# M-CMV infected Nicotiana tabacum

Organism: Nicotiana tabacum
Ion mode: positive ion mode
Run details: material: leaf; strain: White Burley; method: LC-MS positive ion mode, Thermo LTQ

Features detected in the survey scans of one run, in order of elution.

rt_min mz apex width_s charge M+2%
4.83 882.8 1.1e4 4 - -
4.83 677.5 1.0e4 3 - -
4.84 334.5 5.3e4 2 - -
4.84 310.3 3.8e4 2 - -
4.84 500.4 1.7e4 3 - -
4.84 316.4 1.2e4 5 - -
4.85 240.2 5.5e4 2 - -
4.85 509.3 2.4e4 2 - -
4.85 505.5 2.3e4 4 1 -
4.85 435.3 2.2e4 2 - -
4.85 273.3 2.1e4 2 - -
4.85 543.5 1.6e4 2 - -
4.85 647.6 1.4e4 2 - -
4.85 921.9 1.2e4 2 - -
4.85 429.4 3.5e4 2 - -
4.85 464.2 2.0e4 2 1 -
4.85 272.3 1.5e4 2 - -
4.85 572.2 1.1e4 4 - -
4.85 259.2 1.0e4 3 - -
4.85 480.4 1.0e4 4 - -
4.86 236.1 1.6e4 3 - -
4.86 691.6 1.6e4 6 - -
4.86 888.6 1.1e4 4 - -
4.86 526.5 1.1e4 9 - -
4.86 531.6 1.0e4 4 - -
4.87 593.5 2.7e4 2 - -
4.87 392.4 1.8e4 6 - -
4.87 882.3 1.2e4 5 - -
4.87 108.0 1.1e4 79 - -
4.88 455.4 5.1e4 3 1 -
4.88 477.4 1.4e4 2 - -
4.88 540.3 1.1e4 5 - -
4.88 880.6 1.0e4 5 - -
4.88 615.5 1.0e4 20 - -
4.89 305.2 5.5e4 4 - -
4.89 250.3 4.9e4 3 1 -
4.89 299.3 1.7e4 3 - -
4.89 188.1 1.4e4 9 - -
4.89 501.4 1.2e4 5 - -
4.89 478.4 1.0e4 2 - -
